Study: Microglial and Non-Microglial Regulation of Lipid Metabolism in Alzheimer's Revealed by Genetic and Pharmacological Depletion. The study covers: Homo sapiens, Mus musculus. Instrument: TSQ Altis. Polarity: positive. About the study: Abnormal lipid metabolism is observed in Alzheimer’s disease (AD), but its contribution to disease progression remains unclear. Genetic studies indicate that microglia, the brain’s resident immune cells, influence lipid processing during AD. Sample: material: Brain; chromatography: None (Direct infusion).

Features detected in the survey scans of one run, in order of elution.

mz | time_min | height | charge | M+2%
993.1 | 0.04 | 2.7e5 | - | -
856.1 | 0.05 | 3.0e5 | - | -
986.4 | 0.05 | 3.0e5 | - | -
863.8 | 0.05 | 3.0e5 | - | -
874.8 | 0.06 | 2.8e5 | - | -
998.7 | 0.11 | 3.0e5 | - | -
973.9 | 0.12 | 3.3e5 | - | -
873.5 | 0.13 | 2.8e5 | - | -
933.5 | 0.14 | 2.9e5 | - | -
975.8 | 0.14 | 2.8e5 | - | -
984.0 | 0.16 | 2.4e5 | - | -
958.9 | 0.16 | 2.3e5 | - | -
890.2 | 0.17 | 3.0e5 | - | -
988.0 | 0.17 | 2.5e5 | - | -
968.5 | 0.18 | 3.2e5 | - | -
980.4 | 0.18 | 2.9e5 | - | -
977.2 | 0.18 | 3.1e5 | - | -
964.7 | 0.18 | 2.9e5 | - | -
852.1 | 0.19 | 3.2e5 | - | -
925.3 | 0.19 | 3.1e5 | - | -
644.3 | 0.20 | 3.1e5 | - | -
918.7 | 0.22 | 3.2e5 | - | -
876.9 | 0.22 | 2.8e5 | - | -
981.7 | 0.23 | 3.2e5 | - | -
875.1 | 0.23 | 3.1e5 | - | -
960.3 | 0.23 | 2.9e5 | - | -
990.0 | 0.23 | 2.7e5 | - | -
952.1 | 0.23 | 2.6e5 | - | -
846.8 | 0.23 | 3.0e5 | - | -
986.7 | 0.23 | 2.7e5 | - | -
970.8 | 0.24 | 2.5e5 | - | -
866.2 | 0.25 | 3.2e5 | - | -
962.2 | 0.25 | 3.2e5 | - | -
908.9 | 0.25 | 3.0e5 | - | -
654.1 | 0.25 | 2.8e5 | - | -
972.1 | 0.26 | 3.1e5 | - | -
874.7 | 0.26 | 2.6e5 | - | -
907.9 | 0.27 | 3.3e5 | - | -
940.1 | 0.27 | 3.2e5 | - | -
985.3 | 0.27 | 3.2e5 | - | -
974.6 | 0.28 | 3.0e5 | - | -
519.8 | 0.28 | 3.0e5 | - | -
993.7 | 0.28 | 2.8e5 | - | -
937.2 | 0.28 | 2.8e5 | - | -
933.3 | 0.29 | 3.3e5 | - | -
949.2 | 0.29 | 3.1e5 | - | -
969.1 | 0.29 | 3.0e5 | - | -
914.1 | 0.30 | 3.1e5 | - | -
986.0 | 0.30 | 2.8e5 | - | -
990.1 | 0.31 | 3.1e5 | - | -
543.6 | 0.31 | 2.9e5 | - | -
980.8 | 0.32 | 3.0e5 | - | -
524.5 | 0.32 | 3.0e5 | - | -
911.0 | 0.32 | 3.0e5 | - | -
511.5 | 0.32 | 2.8e5 | - | -
543.0 | 0.32 | 2.6e5 | - | -
920.1 | 0.32 | 2.4e5 | - | -
900.3 | 0.33 | 3.0e5 | - | -
971.7 | 0.34 | 3.2e5 | - | -
991.4 | 0.34 | 3.2e5 | - | -
832.0 | 0.34 | 3.0e5 | - | -
960.7 | 0.34 | 2.9e5 | - | -
837.0 | 0.34 | 2.7e5 | - | -
955.3 | 0.34 | 2.7e5 | - | -
959.8 | 0.34 | 2.5e5 | - | -
509.5 | 0.34 | 2.5e5 | - | -
588.6 | 0.36 | 3.1e5 | - | -
887.8 | 0.36 | 2.7e5 | - | -
884.2 | 0.37 | 3.3e5 | - | -
587.7 | 0.37 | 3.3e5 | - | -
905.1 | 0.37 | 2.9e5 | - | -
972.2 | 0.37 | 2.8e5 | - | -
867.9 | 0.38 | 3.0e5 | - | -
647.9 | 0.38 | 3.2e5 | - | -
963.5 | 0.38 | 3.1e5 | - | -
975.6 | 0.38 | 3.1e5 | - | -
944.0 | 0.39 | 3.0e5 | - | -
949.9 | 0.39 | 2.4e5 | - | -
846.0 | 0.41 | 2.7e5 | - | -
925.0 | 0.41 | 2.4e5 | - | -
985.1 | 0.41 | 2.1e5 | - | -
961.4 | 0.42 | 3.1e5 | - | -
993.4 | 0.42 | 2.7e5 | - | -
956.0 | 0.42 | 2.4e5 | - | -
915.8 | 0.43 | 2.9e5 | - | -
504.2 | 0.43 | 3.2e5 | - | -
995.9 | 0.43 | 3.0e5 | - | -
851.6 | 0.44 | 3.3e5 | - | -
936.7 | 0.44 | 3.2e5 | - | -
858.8 | 0.44 | 2.8e5 | - | -
977.1 | 0.44 | 2.5e5 | - | -
874.9 | 0.45 | 2.6e5 | - | -
744.0 | 0.45 | 2.6e5 | - | -
920.0 | 0.45 | 2.5e5 | - | -
965.9 | 0.46 | 2.9e5 | - | -
921.6 | 0.47 | 3.1e5 | - | -
989.1 | 0.47 | 2.9e5 | - | -
654.2 | 0.47 | 2.8e5 | - | -
905.0 | 0.47 | 2.3e5 | - | -
656.0 | 0.48 | 3.0e5 | - | -
504.8 | 0.48 | 2.7e5 | - | -
994.6 | 0.48 | 2.6e5 | - | -
744.8 | 0.49 | 3.2e5 | - | -
959.9 | 0.49 | 3.1e5 | - | -
985.4 | 0.49 | 2.7e5 | - | -
910.8 | 0.49 | 2.4e5 | - | -
954.7 | 0.49 | 2.2e5 | - | -
973.1 | 0.49 | 2.8e5 | - | -
952.7 | 0.49 | 2.4e5 | - | -
958.8 | 0.50 | 2.8e5 | - | -
690.2 | 0.51 | 3.2e5 | - | -
990.3 | 0.51 | 2.7e5 | - | -
992.4 | 0.52 | 3.2e5 | - | -
638.6 | 0.52 | 3.2e5 | - | -
960.3 | 0.52 | 2.8e5 | - | -
676.0 | 0.53 | 3.2e5 | - | -
969.9 | 0.53 | 2.6e5 | - | -
655.5 | 0.53 | 2.6e5 | - | -
610.2 | 0.54 | 3.2e5 | - | -
720.3 | 0.54 | 2.9e5 | - | -
893.1 | 0.54 | 2.9e5 | - | -
950.6 | 0.54 | 2.8e5 | - | -
954.1 | 0.54 | 2.6e5 | - | -
880.1 | 0.54 | 3.0e5 | - | -
839.9 | 0.55 | 3.0e5 | - | -
980.7 | 0.55 | 2.9e5 | - | -
969.4 | 0.56 | 3.3e5 | 1 | -
654.6 | 0.56 | 3.1e5 | - | -
994.5 | 0.56 | 2.9e5 | - | -
936.7 | 0.57 | 3.3e5 | - | -
899.1 | 0.57 | 3.2e5 | - | -
992.7 | 0.57 | 2.8e5 | - | -
912.0 | 0.57 | 2.7e5 | - | -
981.1 | 0.58 | 3.1e5 | - | -
935.5 | 0.58 | 3.1e5 | - | -
541.7 | 0.58 | 3.0e5 | - | -
974.8 | 0.58 | 2.9e5 | - | -
876.8 | 0.58 | 2.6e5 | - | -
535.9 | 0.58 | 2.5e5 | - | -
972.7 | 0.59 | 2.9e5 | - | -
927.0 | 0.59 | 2.4e5 | - | -
949.0 | 0.59 | 3.2e5 | - | -
995.1 | 0.59 | 3.0e5 | - | -
919.0 | 0.59 | 2.2e5 | - | -
698.8 | 0.60 | 3.1e5 | - | -
803.8 | 0.60 | 3.1e5 | - | -
970.7 | 0.60 | 3.0e5 | - | -
932.2 | 0.60 | 3.0e5 | - | -
917.2 | 0.60 | 2.8e5 | - | -
864.1 | 0.60 | 2.5e5 | - | -
919.9 | 0.60 | 2.4e5 | - | -
978.6 | 0.61 | 3.1e5 | - | -
714.6 | 0.61 | 2.9e5 | - | -
973.4 | 0.61 | 2.8e5 | - | -
521.6 | 0.61 | 2.5e5 | - | -
873.1 | 0.62 | 2.9e5 | - | -
995.9 | 0.62 | 2.1e5 | - | -
870.8 | 0.63 | 3.1e5 | - | -
965.4 | 0.63 | 2.6e5 | - | -
915.9 | 0.63 | 2.6e5 | - | -
867.2 | 0.64 | 3.2e5 | - | -
654.3 | 0.64 | 3.1e5 | - | -
986.8 | 0.64 | 3.0e5 | - | -
906.8 | 0.64 | 3.0e5 | - | -
970.3 | 0.64 | 2.5e5 | - | -
993.9 | 0.64 | 3.2e5 | - | -
960.8 | 0.64 | 2.9e5 | - | -
971.0 | 0.64 | 2.9e5 | - | -
959.3 | 0.65 | 3.2e5 | - | -
911.5 | 0.65 | 3.1e5 | - | -
958.0 | 0.65 | 2.9e5 | - | -
978.1 | 0.65 | 2.8e5 | - | -
861.6 | 0.65 | 2.8e5 | - | -
992.8 | 0.65 | 2.4e5 | - | -
909.9 | 0.66 | 3.3e5 | - | -
982.4 | 0.66 | 3.2e5 | - | -
995.7 | 0.66 | 2.5e5 | - | -
984.5 | 0.67 | 3.3e5 | - | -
520.5 | 0.67 | 3.0e5 | - | -
777.0 | 0.67 | 2.9e5 | - | -
961.4 | 0.68 | 3.3e5 | - | -
953.4 | 0.68 | 3.2e5 | - | -
951.6 | 0.68 | 3.0e5 | - | -
991.0 | 0.68 | 2.5e5 | - | -
929.0 | 0.68 | 2.5e5 | - | -
874.0 | 0.68 | 2.2e5 | - | -
980.0 | 0.68 | 2.1e5 | - | -
900.1 | 0.69 | 2.3e5 | - | -
641.0 | 0.69 | 3.2e5 | - | -
558.1 | 0.69 | 2.8e5 | - | -
538.8 | 0.69 | 2.7e5 | - | -
560.4 | 0.70 | 3.3e5 | - | -
973.7 | 0.70 | 3.2e5 | - | -
619.7 | 0.70 | 2.9e5 | - | -
958.6 | 0.70 | 2.7e5 | - | -
956.6 | 0.70 | 2.7e5 | - | -
974.4 | 0.71 | 3.1e5 | - | -
690.2 | 0.71 | 3.0e5 | - | -
677.9 | 0.71 | 2.6e5 | - | -
870.2 | 0.73 | 3.1e5 | - | -
